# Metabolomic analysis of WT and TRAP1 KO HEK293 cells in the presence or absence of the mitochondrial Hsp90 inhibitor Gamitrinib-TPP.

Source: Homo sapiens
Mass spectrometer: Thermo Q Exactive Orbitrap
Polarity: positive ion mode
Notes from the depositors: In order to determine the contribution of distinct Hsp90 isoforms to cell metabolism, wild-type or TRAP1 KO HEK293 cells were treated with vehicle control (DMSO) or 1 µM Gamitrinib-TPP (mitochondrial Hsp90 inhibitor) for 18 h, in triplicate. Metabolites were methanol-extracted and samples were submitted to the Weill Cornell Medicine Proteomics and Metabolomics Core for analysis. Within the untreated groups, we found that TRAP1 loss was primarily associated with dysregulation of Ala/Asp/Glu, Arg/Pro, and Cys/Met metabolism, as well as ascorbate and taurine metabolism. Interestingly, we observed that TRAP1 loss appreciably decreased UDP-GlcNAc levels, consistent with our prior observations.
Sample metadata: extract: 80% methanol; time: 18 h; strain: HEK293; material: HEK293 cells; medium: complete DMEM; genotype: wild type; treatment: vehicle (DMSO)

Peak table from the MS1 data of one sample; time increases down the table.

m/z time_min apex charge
170.154 21.10 5.7e4 -
185.154 21.10 5.4e4 -
174.087 21.10 5.1e4 -
90.055 21.12 2.5e5 -
182.092 21.12 2.5e5 -
103.050 21.12 2.4e5 -
98.060 21.12 2.0e5 -
127.050 21.12 1.8e5 -
184.108 21.12 1.7e5 -
108.056 21.12 1.6e5 -
183.088 21.12 1.5e5 -
125.095 21.12 1.5e5 -
127.075 21.12 1.4e5 -
169.122 21.12 1.2e5 -
155.107 21.12 1.2e5 -
98.074 21.12 1.1e5 -
136.076 21.12 1.0e5 -
104.034 21.12 9.8e4 -
151.061 21.12 9.5e4 -
180.159 21.12 8.3e4 -
275.978 21.12 8.0e4 -
107.967 21.12 7.9e4 -
173.092 21.12 5.6e4 -
207.088 21.12 5.5e4 -
102.066 21.14 2.5e5 -
130.061 21.14 2.4e5 -
159.077 21.14 2.2e5 -
185.103 21.14 1.7e5 -
132.102 21.14 1.7e5 -
150.066 21.14 1.6e5 -
70.065 21.14 1.6e5 -
131.107 21.14 1.4e5 -
99.044 21.14 1.4e5 -
313.983 21.14 1.3e5 -
151.112 21.14 1.2e5 -
172.108 21.14 1.1e5 -
233.151 21.14 9.9e4 -
144.024 21.14 8.2e4 -
129.085 21.14 7.0e4 -
192.088 21.14 6.6e4 -
198.087 21.14 5.7e4 -
317.942 21.14 5.5e4 -
113.096 21.16 2.6e5 -
124.094 21.16 2.5e5 -
127.098 21.16 1.9e5 -
132.113 21.16 1.5e5 -
326.305 21.16 1.5e5 -
180.077 21.16 1.2e5 -
311.945 21.16 1.2e5 -
88.039 21.16 1.1e5 -
171.076 21.16 1.1e5 -
139.050 21.16 1.1e5 -
239.114 21.16 1.1e5 -
220.119 21.16 1.1e5 -
191.129 21.16 1.1e5 -
168.132 21.16 8.9e4 -
150.090 21.16 8.4e4 -
196.108 21.16 6.9e4 -
131.118 21.16 6.5e4 -
202.180 21.16 6.3e4 -
133.086 21.16 5.6e4 -
158.056 21.16 5.5e4 -
196.156 21.18 2.6e5 -
141.077 21.18 2.5e5 -
114.055 21.18 2.4e5 -
100.051 21.18 1.8e5 -
128.045 21.18 1.8e5 -
139.123 21.18 1.7e5 -
194.104 21.18 1.4e5 -
171.149 21.18 1.4e5 -
154.061 21.18 1.3e5 -
163.018 21.18 1.3e5 -
86.096 21.18 1.2e5 -
126.055 21.18 1.1e5 -
191.093 21.18 1.0e5 -
182.104 21.18 1.0e5 -
142.086 21.18 9.7e4 -
139.062 21.18 9.5e4 -
137.046 21.18 9.3e4 -
124.040 21.18 9.2e4 -
81.070 21.18 9.0e4 -
351.937 21.18 9.0e4 -
221.151 21.18 8.6e4 -
161.092 21.18 8.1e4 -
118.061 21.18 8.1e4 -
169.159 21.18 7.8e4 -
181.072 21.18 7.7e4 -
231.135 21.18 7.7e4 -
180.088 21.18 7.5e4 -
189.113 21.18 7.5e4 -
144.138 21.18 7.4e4 -
183.174 21.18 6.6e4 -
127.061 21.18 6.5e4 -
194.093 21.18 6.0e4 -
188.103 21.18 5.8e4 -
117.029 21.18 5.8e4 -
141.139 21.18 4.7e4 -
176.093 21.20 2.2e5 -
154.117 21.20 2.0e5 -
168.077 21.20 2.0e5 -
131.101 21.20 1.9e5 -
123.067 21.20 1.8e5 -
208.156 21.20 1.8e5 -
208.119 21.20 1.5e5 -
124.024 21.20 1.4e5 -
157.122 21.20 1.4e5 -
111.066 21.20 1.4e5 -
72.081 21.20 1.2e5 -
177.087 21.20 1.1e5 -
171.138 21.20 1.1e5 -
172.133 21.20 8.9e4 -
182.140 21.20 8.9e4 -
229.228 21.20 8.8e4 -
158.081 21.20 8.6e4 -
220.155 21.20 8.0e4 -
247.166 21.20 7.9e4 -
160.072 21.20 7.6e4 -
257.933 21.20 7.2e4 -
140.107 21.20 7.1e4 -
156.133 21.20 7.0e4 -
184.181 21.20 6.9e4 -
157.134 21.20 6.7e4 -
127.123 21.20 6.7e4 -
236.150 21.20 6.0e4 -
79.021 21.20 5.4e4 -
166.097 21.22 2.7e5 -
100.076 21.22 2.2e5 -
197.103 21.22 1.9e5 -
115.123 21.22 1.8e5 -
135.066 21.22 1.6e5 -
210.135 21.22 1.6e5 -
112.076 21.22 1.4e5 -
171.088 21.22 1.4e5 -
124.098 21.22 1.3e5 -
193.109 21.22 1.3e5 -
112.095 21.22 1.3e5 -
105.066 21.22 1.3e5 -
144.102 21.22 1.3e5 -
139.112 21.22 1.3e5 -
115.075 21.22 1.2e5 -
210.171 21.22 1.2e5 -
157.145 21.22 1.0e5 -
100.059 21.22 1.0e5 -
184.046 21.22 1.0e5 -
162.077 21.22 7.7e4 -
153.066 21.22 7.7e4 -
209.103 21.22 7.4e4 -
139.106 21.22 6.8e4 -
146.081 21.22 6.7e4 -
98.079 21.22 6.5e4 -
168.096 21.22 6.5e4 -
404.865 21.22 6.2e4 -
160.097 21.22 5.0e4 -
155.974 21.24 1.4e5 -
185.165 21.24 9.6e4 -
158.118 21.24 8.0e4 -
200.023 21.24 7.7e4 -
157.086 21.24 7.4e4 -
199.169 21.24 7.2e4 -
318.939 21.26 2.3e5 -
142.035 21.26 1.6e5 -
222.001 21.26 1.4e5 -
262.907 21.26 1.4e5 -
204.045 21.26 1.3e5 -
432.888 21.26 1.2e5 -
125.096 21.26 1.2e5 -
198.944 21.26 1.2e5 -
454.870 21.26 1.2e5 -
452.881 21.26 1.1e5 -
375.937 21.26 1.1e5 -
176.962 21.26 1.1e5 -
240.925 21.26 9.7e4 -
104.992 21.26 9.6e4 -
324.899 21.26 9.1e4 -
240.961 21.26 7.3e4 -
427.932 21.26 6.7e4 -
84.081 21.87 2.1e5 -
87.081 21.87 1.1e5 -
149.082 21.87 8.3e4 -
297.082 21.87 6.0e4 -
101.096 22.22 2.1e5 1
114.073 22.22 2.0e5 -
297.082 22.22 1.4e5 -
223.064 22.22 1.3e5 -
98.096 22.22 5.7e4 -
71.086 22.22 4.7e4 -
115.112 22.22 2.9e4 -
90.073 22.22 2.7e4 -
85.040 22.22 2.5e4 -
224.063 22.22 2.3e4 -
298.082 22.22 2.2e4 -
112.112 22.22 1.8e4 -
149.082 22.24 9.5e4 1
123.079 22.24 8.7e4 1
161.082 22.24 4.2e4 -
99.079 22.24 1.9e4 -
82.053 22.24 1.8e4 -
166.109 22.24 1.8e4 -
